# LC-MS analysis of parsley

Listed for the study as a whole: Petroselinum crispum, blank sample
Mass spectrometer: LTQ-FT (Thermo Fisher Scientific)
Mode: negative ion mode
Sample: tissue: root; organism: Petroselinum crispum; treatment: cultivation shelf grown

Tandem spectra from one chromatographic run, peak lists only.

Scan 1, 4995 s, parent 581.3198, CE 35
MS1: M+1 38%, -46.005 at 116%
564.1254	44
563.4088	260
562.6396	113
553.1279	55
545.5440	55
539.1811	66
537.4285	118
534.8218	55
527.4643	112
521.3076	62
504.4113	999
475.4533	76
433.4922	62
370.1899	207
330.2446	111
279.3052	69
271.1423	58
227.2116	231
209.1569	105

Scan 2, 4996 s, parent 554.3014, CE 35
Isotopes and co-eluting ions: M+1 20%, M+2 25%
536.8431	49
504.4449	999
246.0581	40

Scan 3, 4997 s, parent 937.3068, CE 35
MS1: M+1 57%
799.2541	999

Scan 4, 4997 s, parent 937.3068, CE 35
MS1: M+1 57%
801.2693	999
800.1833	448

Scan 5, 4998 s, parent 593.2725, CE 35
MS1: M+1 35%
576.5579	44
575.7830	73
574.9163	87
556.1233	54
549.4788	58
546.6469	74
473.2994	65
467.3022	48
391.3780	49
333.2532	85
315.1077	999
299.3444	90
295.7188	54
284.2660	44
263.0482	77
259.0978	53
241.0786	548
222.9683	445

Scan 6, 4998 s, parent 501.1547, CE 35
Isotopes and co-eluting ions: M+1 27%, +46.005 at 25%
381.1470	999

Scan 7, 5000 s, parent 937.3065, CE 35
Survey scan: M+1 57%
799.2371	999

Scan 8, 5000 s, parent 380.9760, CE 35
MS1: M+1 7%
337.0567	360
300.2005	58
261.0501	208
231.0509	125
217.0168	999
168.9246	126
118.9765	148

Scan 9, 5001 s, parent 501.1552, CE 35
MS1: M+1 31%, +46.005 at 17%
381.1584	999

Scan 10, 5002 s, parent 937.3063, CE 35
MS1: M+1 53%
799.3575	999
798.7365	51

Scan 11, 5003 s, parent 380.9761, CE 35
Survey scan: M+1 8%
337.2593	304
261.0432	236
231.0696	58
217.0852	999
169.0290	63
118.9767	77

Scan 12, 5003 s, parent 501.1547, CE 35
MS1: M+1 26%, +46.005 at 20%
381.1405	999

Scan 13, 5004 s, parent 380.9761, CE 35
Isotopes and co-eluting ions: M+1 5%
337.0506	399
261.0712	205
217.1037	999
169.0944	41
118.8917	60

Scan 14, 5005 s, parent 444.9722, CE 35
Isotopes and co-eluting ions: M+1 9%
381.0389	999

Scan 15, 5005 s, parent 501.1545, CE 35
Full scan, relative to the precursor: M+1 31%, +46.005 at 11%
382.2018	462
381.1144	999

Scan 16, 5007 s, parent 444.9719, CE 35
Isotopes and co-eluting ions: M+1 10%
381.0898	999

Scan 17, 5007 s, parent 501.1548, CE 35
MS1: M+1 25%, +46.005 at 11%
382.1406	883
381.1456	999
305.2753	65

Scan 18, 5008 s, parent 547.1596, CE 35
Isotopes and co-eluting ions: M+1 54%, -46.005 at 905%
541.4897	160
530.3480	73
529.3493	465
518.3906	191
511.2527	824
503.5644	108
500.8917	196
493.2413	149
487.2359	196
481.2624	396
467.0288	87
459.4628	89
451.4508	167
445.3021	53
431.5304	112
420.4358	999
417.3735	60
383.2119	310
279.9288	118
270.1858	137
211.1300	72
191.9715	199
187.9663	116

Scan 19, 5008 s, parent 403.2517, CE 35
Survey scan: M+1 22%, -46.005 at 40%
387.4643	154
386.2071	68
385.2354	363
359.3484	385
357.2404	999
341.1458	47
339.2925	571

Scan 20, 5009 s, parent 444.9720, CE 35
381.0176	999

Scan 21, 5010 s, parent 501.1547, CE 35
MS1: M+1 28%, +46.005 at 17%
382.0970	756
381.1208	999
305.3672	47

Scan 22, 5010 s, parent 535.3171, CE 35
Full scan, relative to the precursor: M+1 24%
516.2839	44
499.3248	56
491.5071	999

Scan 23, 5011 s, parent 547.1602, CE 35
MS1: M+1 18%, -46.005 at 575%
538.7794	140
529.3512	678
528.4801	635
520.0693	326
511.3519	266
510.5646	554
503.3275	592
502.3525	194
501.4280	999
500.2776	130
498.2449	186
495.4558	120
487.5625	138
483.4355	467
475.3567	352
469.2885	120
462.9496	198
458.6621	207
450.9164	138
431.2994	350
421.2679	108
420.3140	510
373.3196	181
370.6783	472
317.1247	145
303.2220	122
213.2222	129
175.0171	269

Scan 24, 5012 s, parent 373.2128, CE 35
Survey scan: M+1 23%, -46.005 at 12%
357.1941	40
355.3135	295
344.8817	44
328.9256	76
327.2883	999
195.1750	40
178.9560	43

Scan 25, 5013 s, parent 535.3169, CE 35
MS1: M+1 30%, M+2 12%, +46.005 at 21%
518.4012	49
517.5473	41
491.4492	999
389.3401	111

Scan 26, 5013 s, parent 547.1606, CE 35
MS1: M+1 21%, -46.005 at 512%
532.5181	127
529.4070	305
528.2819	99
519.2028	110
511.1594	270
503.2692	818
500.9111	593
495.0881	495
490.7207	88
488.4794	273
487.3286	171
481.5107	227
479.1910	254
475.5376	62
459.3292	160
455.2982	209
453.1444	135
449.3431	82
443.9471	65
427.0920	81
420.2862	999
417.4886	89
413.3971	228
404.8951	276
398.2380	130
334.2614	128
316.2109	98
303.2920	110

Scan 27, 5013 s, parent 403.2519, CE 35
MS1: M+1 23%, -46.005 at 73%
387.2880	114
385.0838	208
373.0321	45
359.3242	366
357.1471	920
339.3777	999
258.9777	58

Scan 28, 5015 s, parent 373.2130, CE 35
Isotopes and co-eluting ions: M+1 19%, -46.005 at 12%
357.3188	53
355.3416	400
329.0325	72
327.2242	999

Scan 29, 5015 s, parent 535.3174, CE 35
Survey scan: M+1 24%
517.4490	60
491.3895	999
389.3599	82

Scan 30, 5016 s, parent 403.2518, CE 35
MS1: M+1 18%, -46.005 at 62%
387.2181	131
385.3167	289
383.1058	45
359.2458	387
357.1289	999
339.3423	918
304.3654	46

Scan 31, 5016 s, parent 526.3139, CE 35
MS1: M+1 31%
509.3161	48
466.4378	999

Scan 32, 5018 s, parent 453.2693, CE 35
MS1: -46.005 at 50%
435.0571	63
407.3841	999

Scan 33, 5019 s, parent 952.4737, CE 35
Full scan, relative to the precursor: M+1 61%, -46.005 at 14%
934.6934	285
908.5508	715
900.6426	69
865.7824	66
832.8517	89
832.0341	627
830.9155	71
829.7342	106
825.1110	85
814.3114	999
813.1513	197
812.0996	84
788.5055	66
786.4239	225
784.4598	69
759.5761	80
752.1405	95
729.5948	172
710.2433	623
692.5005	69
645.2991	88
635.2780	151
612.6888	116
601.6390	64
596.6477	140
421.3347	68
413.3435	86
306.0556	589

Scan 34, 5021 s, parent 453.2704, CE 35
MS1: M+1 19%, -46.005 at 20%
435.1502	61
407.3203	999

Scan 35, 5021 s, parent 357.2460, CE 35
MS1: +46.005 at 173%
341.2564	138
339.3676	999
323.3615	178
299.3741	66
271.2336	45
215.1853	52

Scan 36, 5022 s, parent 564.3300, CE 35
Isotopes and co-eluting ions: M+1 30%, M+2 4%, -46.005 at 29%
504.3434	999

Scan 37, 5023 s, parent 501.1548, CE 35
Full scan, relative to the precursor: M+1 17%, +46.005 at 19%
381.0892	999

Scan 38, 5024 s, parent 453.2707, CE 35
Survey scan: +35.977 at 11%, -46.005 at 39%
435.1003	59
407.3467	999

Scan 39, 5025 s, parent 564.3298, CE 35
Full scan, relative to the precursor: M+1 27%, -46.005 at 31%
504.3228	999

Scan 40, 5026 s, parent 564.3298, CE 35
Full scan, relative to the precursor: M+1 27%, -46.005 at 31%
505.4733	999
504.3401	171
269.1367	43

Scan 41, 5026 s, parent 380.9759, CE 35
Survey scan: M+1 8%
365.1004	150
364.0793	135
363.3394	619
362.2844	142
360.9865	73
358.7286	309
341.1883	231
339.1289	154
338.0570	275
337.1001	358
335.8485	87
334.0995	218
321.9316	237
321.1315	366
308.2043	66
297.8049	78
292.2977	101
287.1921	72
276.3140	56
269.2174	91
230.9309	151
217.0528	999
211.9889	45
199.9315	57
172.9181	44
168.8601	374
163.0116	63
119.0052	387

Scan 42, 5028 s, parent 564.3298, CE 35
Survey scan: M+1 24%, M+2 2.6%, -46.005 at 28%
504.4045	999

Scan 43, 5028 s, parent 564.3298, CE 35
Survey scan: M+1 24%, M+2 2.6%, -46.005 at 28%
547.3066	42
505.4415	999
504.3744	219

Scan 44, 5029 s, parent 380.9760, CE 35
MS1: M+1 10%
363.8913	89
363.2076	530
362.3264	288
361.1685	229
354.3331	98
353.2891	48
351.1519	126
343.3265	50
342.3025	73
340.9171	265
339.1985	214
338.0891	155
337.3594	377
335.0547	246
325.3474	65
322.2442	226
321.2541	538
319.6620	123
316.9498	84
313.3243	236
294.8995	51
269.2064	298
260.9054	90
249.0946	131
231.0936	294
217.0525	999
168.9655	617
118.9451	107

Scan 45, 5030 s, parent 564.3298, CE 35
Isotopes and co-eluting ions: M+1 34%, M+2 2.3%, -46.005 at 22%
505.1967	999

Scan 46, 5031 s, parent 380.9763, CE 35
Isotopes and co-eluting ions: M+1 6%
363.3822	242
362.3108	473
361.0004	108
348.9668	92
342.0903	78
339.1644	111
337.0561	460
336.3181	46
335.0446	143
321.2163	58
316.2651	98
313.0739	124
287.2639	159
281.1440	41
262.0115	42
261.1465	241
251.9282	61
230.9314	62
217.0374	999
213.1263	84
168.9176	143
119.9022	44
118.9853	173

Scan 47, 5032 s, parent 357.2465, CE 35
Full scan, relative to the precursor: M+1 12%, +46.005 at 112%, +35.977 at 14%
341.3514	129
339.3422	999
323.3436	191
311.0047	52
285.1789	53
271.0646	61
257.2321	52
229.2394	45

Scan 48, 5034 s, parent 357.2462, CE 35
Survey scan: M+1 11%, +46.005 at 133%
341.3198	109
339.2714	999
323.3685	157
313.3570	42
311.1754	44
285.2301	50
257.0775	55
243.2384	41
229.1988	40

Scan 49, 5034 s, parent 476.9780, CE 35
413.0533	576
393.0674	999
280.3078	42
279.1896	263
271.9641	65

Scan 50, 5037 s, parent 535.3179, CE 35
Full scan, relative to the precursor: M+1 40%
527.1324	72
517.3185	139
499.2682	47
498.4007	53
497.4284	100
491.4723	999
489.4949	120
389.7087	115
371.4042	41

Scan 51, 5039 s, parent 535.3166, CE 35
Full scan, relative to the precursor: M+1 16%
518.3060	43
517.2235	94
499.5551	57
491.4020	999
489.2756	80
